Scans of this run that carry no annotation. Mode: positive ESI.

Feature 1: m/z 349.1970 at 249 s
> <peak mz="129.074" i="138"/>
> <peak mz="137.111" i="135"/>
> <peak mz="154.083" i="143"/>
> <peak mz="155.087" i="138"/>
> <peak mz="187.106" i="138"/>
> <peak mz="199.102" i="143"/>
> <peak mz="250.108" i="133"/>
> <peak mz="333.180" i="146"/>
> <peak mz="347.230" i="133"/>
> <peak mz="349.195" i="999"/>

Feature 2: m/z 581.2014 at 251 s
> <peak mz="151.038" i="208"/>
> <peak mz="153.052" i="346"/>
> <peak mz="249.094" i="194"/>
> <peak mz="295.142" i="199"/>
> <peak mz="323.089" i="314"/>
> <peak mz="335.187" i="190"/>
> <peak mz="355.116" i="371"/>
> <peak mz="463.267" i="161"/>
> <peak mz="465.279" i="156"/>
> <peak mz="579.348" i="999"/>

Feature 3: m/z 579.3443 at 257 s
> <peak mz="309.159" i="151"/>
> <peak mz="337.188" i="153"/>
> <peak mz="363.215" i="251"/>
> <peak mz="379.206" i="298"/>
> <peak mz="463.268" i="242"/>
> <peak mz="523.330" i="158"/>
> <peak mz="561.341" i="267"/>
> <peak mz="563.356" i="187"/>
> <peak mz="577.333" i="692"/>
> <peak mz="579.349" i="999"/>

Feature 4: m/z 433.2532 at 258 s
> <peak mz="91.053" i="102"/>
> <peak mz="123.043" i="131"/>
> <peak mz="133.070" i="123"/>
> <peak mz="181.048" i="215"/>
> <peak mz="193.121" i="99"/>
> <peak mz="305.127" i="103"/>
> <peak mz="347.220" i="157"/>
> <peak mz="415.251" i="154"/>
> <peak mz="431.204" i="115"/>
> <peak mz="433.254" i="999"/>

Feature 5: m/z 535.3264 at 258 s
> <peak mz="117.036" i="357"/>
> <peak mz="223.094" i="462"/>
> <peak mz="261.110" i="379"/>
> <peak mz="267.159" i="592"/>
> <peak mz="291.155" i="372"/>
> <peak mz="335.142" i="350"/>
> <peak mz="477.277" i="400"/>
> <peak mz="517.311" i="429"/>
> <peak mz="519.322" i="411"/>
> <peak mz="533.307" i="999"/>

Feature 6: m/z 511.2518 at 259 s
> <peak mz="119.139" i="192"/>
> <peak mz="123.081" i="232"/>
> <peak mz="165.127" i="229"/>
> <peak mz="184.071" i="249"/>
> <peak mz="227.081" i="246"/>
> <peak mz="267.120" i="369"/>
> <peak mz="267.156" i="260"/>
> <peak mz="509.243" i="464"/>
> <peak mz="509.300" i="315"/>
> <peak mz="511.252" i="999"/>

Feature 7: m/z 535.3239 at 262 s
> <peak mz="105.071" i="116"/>
> <peak mz="175.035" i="115"/>
> <peak mz="289.186" i="119"/>
> <peak mz="293.176" i="140"/>
> <peak mz="335.201" i="188"/>
> <peak mz="379.205" i="155"/>
> <peak mz="475.290" i="118"/>
> <peak mz="477.276" i="181"/>
> <peak mz="533.313" i="447"/>
> <peak mz="535.320" i="999"/>

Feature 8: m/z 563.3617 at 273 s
> <peak mz="147.075" i="106"/>
> <peak mz="217.135" i="88"/>
> <peak mz="251.127" i="111"/>
> <peak mz="293.136" i="81"/>
> <peak mz="363.218" i="127"/>
> <peak mz="447.274" i="127"/>
> <peak mz="449.281" i="156"/>
> <peak mz="547.312" i="90"/>
> <peak mz="561.338" i="488"/>
> <peak mz="563.356" i="999"/>

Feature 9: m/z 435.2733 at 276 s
> <peak mz="135.086" i="32"/>
> <peak mz="251.124" i="47"/>
> <peak mz="319.155" i="31"/>
> <peak mz="345.201" i="39"/>
> <peak mz="363.185" i="33"/>
> <peak mz="369.247" i="32"/>
> <peak mz="399.261" i="34"/>
> <peak mz="417.262" i="43"/>
> <peak mz="433.260" i="122"/>
> <peak mz="435.272" i="999"/>

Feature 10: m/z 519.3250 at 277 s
> <peak mz="165.081" i="116"/>
> <peak mz="191.107" i="95"/>
> <peak mz="228.127" i="104"/>
> <peak mz="267.158" i="98"/>
> <peak mz="333.172" i="106"/>
> <peak mz="364.221" i="100"/>
> <peak mz="499.292" i="118"/>
> <peak mz="501.315" i="101"/>
> <peak mz="517.315" i="197"/>
> <peak mz="519.328" i="999"/>

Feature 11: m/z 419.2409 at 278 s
> <peak mz="133.097" i="66"/>
> <peak mz="172.087" i="64"/>
> <peak mz="233.116" i="170"/>
> <peak mz="245.125" i="71"/>
> <peak mz="297.191" i="67"/>
> <peak mz="307.148" i="103"/>
> <peak mz="361.240" i="78"/>
> <peak mz="417.215" i="76"/>
> <peak mz="417.257" i="74"/>
> <peak mz="419.240" i="999"/>

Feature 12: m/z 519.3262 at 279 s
> <peak mz="279.160" i="70"/>
> <peak mz="317.175" i="69"/>
> <peak mz="319.174" i="72"/>
> <peak mz="335.181" i="124"/>
> <peak mz="419.245" i="143"/>
> <peak mz="461.297" i="92"/>
> <peak mz="502.326" i="89"/>
> <peak mz="503.335" i="109"/>
> <peak mz="517.314" i="181"/>
> <peak mz="519.325" i="999"/>

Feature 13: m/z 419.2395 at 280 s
> <peak mz="107.087" i="140"/>
> <peak mz="155.043" i="100"/>
> <peak mz="191.106" i="103"/>
> <peak mz="233.120" i="130"/>
> <peak mz="245.141" i="125"/>
> <peak mz="247.105" i="105"/>
> <peak mz="361.245" i="105"/>
> <peak mz="417.220" i="101"/>
> <peak mz="417.264" i="123"/>
> <peak mz="419.240" i="999"/>

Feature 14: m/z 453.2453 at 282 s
> <peak mz="125.062" i="212"/>
> <peak mz="135.118" i="133"/>
> <peak mz="139.076" i="135"/>
> <peak mz="147.087" i="133"/>
> <peak mz="229.124" i="166"/>
> <peak mz="245.149" i="162"/>
> <peak mz="391.241" i="142"/>
> <peak mz="392.255" i="153"/>
> <peak mz="451.261" i="411"/>
> <peak mz="453.245" i="999"/>

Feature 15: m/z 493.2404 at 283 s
> <peak mz="167.106" i="49"/>
> <peak mz="171.099" i="53"/>
> <peak mz="223.123" i="65"/>
> <peak mz="249.114" i="77"/>
> <peak mz="293.155" i="50"/>
> <peak mz="367.201" i="52"/>
> <peak mz="477.279" i="53"/>
> <peak mz="491.259" i="61"/>
> <peak mz="491.299" i="126"/>
> <peak mz="493.239" i="999"/>

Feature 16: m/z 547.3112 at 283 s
> <peak mz="109.103" i="825"/>
> <peak mz="171.102" i="834"/>
> <peak mz="201.130" i="710"/>
> <peak mz="245.140" i="892"/>
> <peak mz="295.144" i="702"/>
> <peak mz="333.163" i="718"/>
> <peak mz="335.174" i="966"/>
> <peak mz="341.193" i="999"/>
> <peak mz="405.219" i="702"/>
> <peak mz="545.336" i="892"/>

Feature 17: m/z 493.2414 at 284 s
> <peak mz="95.048" i="123"/>
> <peak mz="95.088" i="85"/>
> <peak mz="133.103" i="76"/>
> <peak mz="175.109" i="92"/>
> <peak mz="183.073" i="100"/>
> <peak mz="197.120" i="74"/>
> <peak mz="233.112" i="74"/>
> <peak mz="249.111" i="82"/>
> <peak mz="491.303" i="217"/>
> <peak mz="493.243" i="999"/>

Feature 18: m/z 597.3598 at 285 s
> <peak mz="275.126" i="105"/>
> <peak mz="293.172" i="186"/>
> <peak mz="331.197" i="112"/>
> <peak mz="353.229" i="215"/>
> <peak mz="379.207" i="122"/>
> <peak mz="439.232" i="97"/>
> <peak mz="594.328" i="96"/>
> <peak mz="595.275" i="130"/>
> <peak mz="595.342" i="294"/>
> <peak mz="597.360" i="999"/>

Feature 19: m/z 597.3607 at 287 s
> <peak mz="187.149" i="69"/>
> <peak mz="211.097" i="77"/>
> <peak mz="268.162" i="64"/>
> <peak mz="283.078" i="69"/>
> <peak mz="336.230" i="66"/>
> <peak mz="353.229" i="87"/>
> <peak mz="409.262" i="98"/>
> <peak mz="579.351" i="139"/>
> <peak mz="595.342" i="158"/>
> <peak mz="597.358" i="999"/>

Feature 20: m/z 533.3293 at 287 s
> <peak mz="119.083" i="568"/>
> <peak mz="123.084" i="535"/>
> <peak mz="171.118" i="646"/>
> <peak mz="233.080" i="542"/>
> <peak mz="307.180" i="568"/>
> <peak mz="349.195" i="477"/>
> <peak mz="417.220" i="907"/>
> <peak mz="476.269" i="496"/>
> <peak mz="531.304" i="999"/>
> <peak mz="531.330" i="627"/>

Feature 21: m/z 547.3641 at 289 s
> <peak mz="91.059" i="152"/>
> <peak mz="195.110" i="220"/>
> <peak mz="277.179" i="152"/>
> <peak mz="335.199" i="162"/>
> <peak mz="345.201" i="166"/>
> <peak mz="489.266" i="174"/>
> <peak mz="489.339" i="150"/>
> <peak mz="529.338" i="160"/>
> <peak mz="545.336" i="488"/>
> <peak mz="547.359" i="999"/>

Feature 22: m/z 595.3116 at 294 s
> <peak mz="125.098" i="157"/>
> <peak mz="153.088" i="176"/>
> <peak mz="209.079" i="208"/>
> <peak mz="377.190" i="189"/>
> <peak mz="407.201" i="197"/>
> <peak mz="409.218" i="239"/>
> <peak mz="421.229" i="159"/>
> <peak mz="435.196" i="164"/>
> <peak mz="593.322" i="430"/>
> <peak mz="595.316" i="999"/>

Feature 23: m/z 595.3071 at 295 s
> <peak mz="225.073" i="345"/>
> <peak mz="249.145" i="295"/>
> <peak mz="336.184" i="292"/>
> <peak mz="349.199" i="295"/>
> <peak mz="377.196" i="686"/>
> <peak mz="407.205" i="373"/>
> <peak mz="409.209" i="323"/>
> <peak mz="436.203" i="341"/>
> <peak mz="437.209" i="284"/>
> <peak mz="593.328" i="999"/>

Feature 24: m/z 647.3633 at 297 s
> <peak mz="109.100" i="819"/>
> <peak mz="171.102" i="806"/>
> <peak mz="227.131" i="739"/>
> <peak mz="249.112" i="539"/>
> <peak mz="335.179" i="633"/>
> <peak mz="407.223" i="559"/>
> <peak mz="415.234" i="559"/>
> <peak mz="417.218" i="593"/>
> <peak mz="645.337" i="559"/>
> <peak mz="645.388" i="999"/>

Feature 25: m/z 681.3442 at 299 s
> <peak mz="184.075" i="395"/>
> <peak mz="305.140" i="285"/>
> <peak mz="337.234" i="322"/>
> <peak mz="437.217" i="256"/>
> <peak mz="438.229" i="266"/>
> <peak mz="493.233" i="411"/>
> <peak mz="679.333" i="519"/>
> <peak mz="679.396" i="322"/>
> <peak mz="679.432" i="569"/>
> <peak mz="681.347" i="999"/>

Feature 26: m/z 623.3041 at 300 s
> <peak mz="123.082" i="106"/>
> <peak mz="171.101" i="118"/>
> <peak mz="209.079" i="226"/>
> <peak mz="211.094" i="198"/>
> <peak mz="227.124" i="112"/>
> <peak mz="435.197" i="186"/>
> <peak mz="437.213" i="174"/>
> <peak mz="620.387" i="120"/>
> <peak mz="621.393" i="119"/>
> <peak mz="623.302" i="999"/>

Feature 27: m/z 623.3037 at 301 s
> <peak mz="125.099" i="216"/>
> <peak mz="209.079" i="178"/>
> <peak mz="421.213" i="181"/>
> <peak mz="435.197" i="245"/>
> <peak mz="436.217" i="165"/>
> <peak mz="437.216" i="198"/>
> <peak mz="535.332" i="159"/>
> <peak mz="621.314" i="257"/>
> <peak mz="621.382" i="258"/>
> <peak mz="623.304" i="999"/>

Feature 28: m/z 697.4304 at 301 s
> <peak mz="175.111" i="110"/>
> <peak mz="179.110" i="140"/>
> <peak mz="269.139" i="107"/>
> <peak mz="277.194" i="107"/>
> <peak mz="331.192" i="118"/>
> <peak mz="335.177" i="106"/>
> <peak mz="509.327" i="115"/>
> <peak mz="695.382" i="149"/>
> <peak mz="695.418" i="115"/>
> <peak mz="697.427" i="999"/>

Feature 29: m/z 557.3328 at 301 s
> <peak mz="105.067" i="497"/>
> <peak mz="125.093" i="584"/>
> <peak mz="173.132" i="777"/>
> <peak mz="227.124" i="619"/>
> <peak mz="417.223" i="526"/>
> <peak mz="419.251" i="473"/>
> <peak mz="555.240" i="999"/>
> <peak mz="555.293" i="888"/>
> <peak mz="555.335" i="555"/>
> <peak mz="557.331" i="719"/>

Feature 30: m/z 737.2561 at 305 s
> <peak mz="107.084" i="237"/>
> <peak mz="123.044" i="240"/>
> <peak mz="133.101" i="217"/>
> <peak mz="149.093" i="235"/>
> <peak mz="293.179" i="220"/>
> <peak mz="315.208" i="237"/>
> <peak mz="437.197" i="385"/>
> <peak mz="679.383" i="249"/>
> <peak mz="734.466" i="223"/>
> <peak mz="737.258" i="999"/>

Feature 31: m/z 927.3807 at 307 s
> <peak mz="167.102" i="406"/>
> <peak mz="449.285" i="340"/>
> <peak mz="747.320" i="427"/>
> <peak mz="807.347" i="526"/>
> <peak mz="808.378" i="340"/>
> <peak mz="867.358" i="692"/>
> <peak mz="868.372" i="456"/>
> <peak mz="925.503" i="390"/>
> <peak mz="925.523" i="352"/>
> <peak mz="927.386" i="999"/>

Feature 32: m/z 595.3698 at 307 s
> <peak mz="125.096" i="45"/>
> <peak mz="137.063" i="45"/>
> <peak mz="138.059" i="44"/>
> <peak mz="227.124" i="61"/>
> <peak mz="349.188" i="51"/>
> <peak mz="409.256" i="69"/>
> <peak mz="551.377" i="169"/>
> <peak mz="552.386" i="44"/>
> <peak mz="593.345" i="86"/>
> <peak mz="595.367" i="999"/>

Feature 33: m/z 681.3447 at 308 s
> <peak mz="125.097" i="337"/>
> <peak mz="185.080" i="191"/>
> <peak mz="305.137" i="208"/>
> <peak mz="337.228" i="191"/>
> <peak mz="383.181" i="184"/>
> <peak mz="493.237" i="421"/>
> <peak mz="494.245" i="349"/>
> <peak mz="495.230" i="194"/>
> <peak mz="679.371" i="327"/>
> <peak mz="681.346" i="999"/>

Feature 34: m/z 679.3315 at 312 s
> <peak mz="153.088" i="110"/>
> <peak mz="161.093" i="208"/>
> <peak mz="211.093" i="140"/>
> <peak mz="437.212" i="346"/>
> <peak mz="491.226" i="115"/>
> <peak mz="675.429" i="105"/>
> <peak mz="676.397" i="158"/>
> <peak mz="677.393" i="178"/>
> <peak mz="677.421" i="163"/>
> <peak mz="679.332" i="999"/>

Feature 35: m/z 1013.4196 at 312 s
> <peak mz="181.104" i="247"/>
> <peak mz="323.176" i="231"/>
> <peak mz="340.173" i="206"/>
> <peak mz="391.220" i="312"/>
> <peak mz="833.367" i="239"/>
> <peak mz="893.389" i="352"/>
> <peak mz="894.369" i="204"/>
> <peak mz="953.400" i="347"/>
> <peak mz="1009.545" i="221"/>
> <peak mz="1013.412" i="999"/>

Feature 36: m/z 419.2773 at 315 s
> <peak mz="90.958" i="109"/>
> <peak mz="145.106" i="91"/>
> <peak mz="161.135" i="108"/>
> <peak mz="184.072" i="96"/>
> <peak mz="250.055" i="94"/>
> <peak mz="301.228" i="109"/>
> <peak mz="335.197" i="96"/>
> <peak mz="417.219" i="130"/>
> <peak mz="417.270" i="188"/>
> <peak mz="419.277" i="999"/>

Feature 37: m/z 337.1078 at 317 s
> <peak mz="84.111" i="97"/>
> <peak mz="103.053" i="93"/>
> <peak mz="160.173" i="106"/>
> <peak mz="160.996" i="126"/>
> <peak mz="162.134" i="102"/>
> <peak mz="164.992" i="93"/>
> <peak mz="191.109" i="108"/>
> <peak mz="246.743" i="95"/>
> <peak mz="249.044" i="90"/>
> <peak mz="337.105" i="999"/>

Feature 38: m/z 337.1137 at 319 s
> <peak mz="93.073" i="565"/>
> <peak mz="105.033" i="999"/>
> <peak mz="149.063" i="500"/>
> <peak mz="153.091" i="500"/>
> <peak mz="160.991" i="728"/>
> <peak mz="164.986" i="554"/>
> <peak mz="187.004" i="576"/>
> <peak mz="197.019" i="521"/>
> <peak mz="198.022" i="815"/>
> <peak mz="200.998" i="934"/>

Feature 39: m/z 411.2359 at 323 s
> <peak mz="49.068" i="163"/>
> <peak mz="95.048" i="152"/>
> <peak mz="105.076" i="165"/>
> <peak mz="133.064" i="152"/>
> <peak mz="160.122" i="144"/>
> <peak mz="177.087" i="139"/>
> <peak mz="191.092" i="139"/>
> <peak mz="263.077" i="149"/>
> <peak mz="318.159" i="155"/>
> <peak mz="411.235" i="999"/>

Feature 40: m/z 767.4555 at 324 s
> <peak mz="125.092" i="389"/>
> <peak mz="215.138" i="329"/>
> <peak mz="353.235" i="245"/>
> <peak mz="579.342" i="371"/>
> <peak mz="623.374" i="287"/>
> <peak mz="763.424" i="248"/>
> <peak mz="764.437" i="344"/>
> <peak mz="765.429" i="520"/>
> <peak mz="765.485" i="401"/>
> <peak mz="767.447" i="999"/>

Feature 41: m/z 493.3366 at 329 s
> <peak mz="91.056" i="108"/>
> <peak mz="104.106" i="144"/>
> <peak mz="125.002" i="235"/>
> <peak mz="147.120" i="120"/>
> <peak mz="163.072" i="111"/>
> <peak mz="184.074" i="999"/>
> <peak mz="185.080" i="118"/>
> <peak mz="197.137" i="138"/>
> <peak mz="490.295" i="115"/>
> <peak mz="491.294" i="170"/>

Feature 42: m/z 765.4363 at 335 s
> <peak mz="171.103" i="214"/>
> <peak mz="209.121" i="232"/>
> <peak mz="219.191" i="147"/>
> <peak mz="293.207" i="147"/>
> <peak mz="351.221" i="198"/>
> <peak mz="437.209" i="209"/>
> <peak mz="460.253" i="205"/>
> <peak mz="577.341" i="341"/>
> <peak mz="763.477" i="180"/>
> <peak mz="765.433" i="999"/>

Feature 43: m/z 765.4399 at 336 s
> <peak mz="104.109" i="166"/>
> <peak mz="227.128" i="135"/>
> <peak mz="317.171" i="126"/>
> <peak mz="351.208" i="242"/>
> <peak mz="353.231" i="466"/>
> <peak mz="577.329" i="152"/>
> <peak mz="579.342" i="205"/>
> <peak mz="762.424" i="149"/>
> <peak mz="763.434" i="216"/>
> <peak mz="765.437" i="999"/>

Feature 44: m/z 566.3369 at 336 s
> <peak mz="209.118" i="351"/>
> <peak mz="271.172" i="180"/>
> <peak mz="321.207" i="267"/>
> <peak mz="331.185" i="213"/>
> <peak mz="332.189" i="185"/>
> <peak mz="337.100" i="239"/>
> <peak mz="527.379" i="219"/>
> <peak mz="563.351" i="674"/>
> <peak mz="564.351" i="637"/>
> <peak mz="566.332" i="999"/>

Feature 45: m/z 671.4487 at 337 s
> <peak mz="117.066" i="152"/>
> <peak mz="134.105" i="167"/>
> <peak mz="139.109" i="171"/>
> <peak mz="191.103" i="162"/>
> <peak mz="249.161" i="143"/>
> <peak mz="327.167" i="166"/>
> <peak mz="333.206" i="166"/>
> <peak mz="339.205" i="143"/>
> <peak mz="483.275" i="181"/>
> <peak mz="671.443" i="999"/>

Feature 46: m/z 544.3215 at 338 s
> <peak mz="171.102" i="858"/>
> <peak mz="173.143" i="763"/>
> <peak mz="189.165" i="944"/>
> <peak mz="245.143" i="897"/>
> <peak mz="261.106" i="904"/>
> <peak mz="281.202" i="936"/>
> <peak mz="431.272" i="771"/>
> <peak mz="489.314" i="999"/>
> <peak mz="525.353" i="897"/>
> <peak mz="544.329" i="834"/>

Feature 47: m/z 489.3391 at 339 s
> <peak mz="145.102" i="123"/>
> <peak mz="147.115" i="128"/>
> <peak mz="153.093" i="135"/>
> <peak mz="176.152" i="123"/>
> <peak mz="233.109" i="123"/>
> <peak mz="249.112" i="123"/>
> <peak mz="335.216" i="197"/>
> <peak mz="387.255" i="204"/>
> <peak mz="487.301" i="354"/>
> <peak mz="489.341" i="999"/>

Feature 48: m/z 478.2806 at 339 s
> <peak mz="139.109" i="235"/>
> <peak mz="207.095" i="214"/>
> <peak mz="209.117" i="314"/>
> <peak mz="253.149" i="339"/>
> <peak mz="325.131" i="214"/>
> <peak mz="361.217" i="221"/>
> <peak mz="461.291" i="275"/>
> <peak mz="475.310" i="239"/>
> <peak mz="476.324" i="228"/>
> <peak mz="478.284" i="999"/>

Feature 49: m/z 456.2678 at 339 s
> <peak mz="167.103" i="139"/>
> <peak mz="187.111" i="186"/>
> <peak mz="193.157" i="144"/>
> <peak mz="253.199" i="205"/>
> <peak mz="294.048" i="137"/>
> <peak mz="319.222" i="215"/>
> <peak mz="345.087" i="144"/>
> <peak mz="449.230" i="183"/>
> <peak mz="453.304" i="166"/>
> <peak mz="456.268" i="999"/>

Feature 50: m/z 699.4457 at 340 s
> <peak mz="123.117" i="63"/>
> <peak mz="153.088" i="39"/>
> <peak mz="227.130" i="69"/>
> <peak mz="248.141" i="43"/>
> <peak mz="511.338" i="86"/>
> <peak mz="512.344" i="45"/>
> <peak mz="567.339" i="43"/>
> <peak mz="681.438" i="47"/>
> <peak mz="697.421" i="53"/>
> <peak mz="699.445" i="999"/>

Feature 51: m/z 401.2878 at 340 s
> <peak mz="102.089" i="126"/>
> <peak mz="110.122" i="156"/>
> <peak mz="117.069" i="156"/>
> <peak mz="153.056" i="132"/>
> <peak mz="187.073" i="143"/>
> <peak mz="232.105" i="129"/>
> <peak mz="233.158" i="140"/>
> <peak mz="283.260" i="478"/>
> <peak mz="331.186" i="126"/>
> <peak mz="401.283" i="999"/>

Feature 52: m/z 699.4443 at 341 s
> <peak mz="107.109" i="38"/>
> <peak mz="175.109" i="45"/>
> <peak mz="184.076" i="37"/>
> <peak mz="371.252" i="38"/>
> <peak mz="447.303" i="37"/>
> <peak mz="511.335" i="92"/>
> <peak mz="512.339" i="55"/>
> <peak mz="681.425" i="80"/>
> <peak mz="697.426" i="124"/>
> <peak mz="699.442" i="999"/>

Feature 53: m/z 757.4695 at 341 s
> <peak mz="139.074" i="187"/>
> <peak mz="145.108" i="173"/>
> <peak mz="184.075" i="209"/>
> <peak mz="227.131" i="183"/>
> <peak mz="318.232" i="168"/>
> <peak mz="375.228" i="170"/>
> <peak mz="416.230" i="195"/>
> <peak mz="457.270" i="190"/>
> <peak mz="755.467" i="339"/>
> <peak mz="757.471" i="999"/>

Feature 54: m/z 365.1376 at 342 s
> <peak mz="120.993" i="96"/>
> <peak mz="145.048" i="84"/>
> <peak mz="148.091" i="81"/>
> <peak mz="155.085" i="91"/>
> <peak mz="163.069" i="86"/>
> <peak mz="221.121" i="89"/>
> <peak mz="292.180" i="94"/>
> <peak mz="333.031" i="93"/>
> <peak mz="363.257" i="86"/>
> <peak mz="365.132" i="999"/>

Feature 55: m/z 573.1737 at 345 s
> <peak mz="161.100" i="60"/>
> <peak mz="233.082" i="120"/>
> <peak mz="234.076" i="47"/>
> <peak mz="333.205" i="65"/>
> <peak mz="365.132" i="56"/>
> <peak mz="366.136" i="51"/>
> <peak mz="381.093" i="96"/>
> <peak mz="385.233" i="63"/>
> <peak mz="571.365" i="96"/>
> <peak mz="573.173" i="999"/>

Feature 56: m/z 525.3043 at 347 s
> <peak mz="97.106" i="164"/>
> <peak mz="120.086" i="154"/>
> <peak mz="133.102" i="187"/>
> <peak mz="164.156" i="151"/>
> <peak mz="181.095" i="159"/>
> <peak mz="184.076" i="200"/>
> <peak mz="325.135" i="164"/>
> <peak mz="522.355" i="208"/>
> <peak mz="523.318" i="245"/>
> <peak mz="525.305" i="999"/>

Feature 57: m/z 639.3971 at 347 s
> <peak mz="107.080" i="447"/>
> <peak mz="135.117" i="629"/>
> <peak mz="159.085" i="461"/>
> <peak mz="205.149" i="558"/>
> <peak mz="237.161" i="850"/>
> <peak mz="251.131" i="428"/>
> <peak mz="284.153" i="435"/>
> <peak mz="466.294" i="461"/>
> <peak mz="637.361" i="519"/>
> <peak mz="637.405" i="999"/>

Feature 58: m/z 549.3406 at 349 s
> <peak mz="158.108" i="168"/>
> <peak mz="160.125" i="160"/>
> <peak mz="265.139" i="157"/>
> <peak mz="365.136" i="333"/>
> <peak mz="431.268" i="168"/>
> <peak mz="530.370" i="168"/>
> <peak mz="546.333" i="189"/>
> <peak mz="546.368" i="163"/>
> <peak mz="547.285" i="231"/>
> <peak mz="547.361" i="999"/>

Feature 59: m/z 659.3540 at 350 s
> <peak mz="169.101" i="73"/>
> <peak mz="189.119" i="66"/>
> <peak mz="193.120" i="53"/>
> <peak mz="211.144" i="53"/>
> <peak mz="265.162" i="74"/>
> <peak mz="317.164" i="55"/>
> <peak mz="317.210" i="94"/>
> <peak mz="318.195" i="67"/>
> <peak mz="365.135" i="999"/>
> <peak mz="366.139" i="345"/>

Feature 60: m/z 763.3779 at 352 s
> <peak mz="146.982" i="153"/>
> <peak mz="203.044" i="46"/>
> <peak mz="221.055" i="55"/>
> <peak mz="321.145" i="208"/>
> <peak mz="322.151" i="39"/>
> <peak mz="365.135" i="202"/>
> <peak mz="366.143" i="42"/>
> <peak mz="421.233" i="999"/>
> <peak mz="422.239" i="154"/>
> <peak mz="761.469" i="53"/>

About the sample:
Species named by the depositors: Homo sapiens
Acquired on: maXis
Preparation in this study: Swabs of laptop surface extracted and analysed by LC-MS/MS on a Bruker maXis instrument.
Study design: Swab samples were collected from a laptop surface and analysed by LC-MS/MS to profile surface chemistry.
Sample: material: laptop surface swab; setting: laptop surface
Project: laptop v3
Accession: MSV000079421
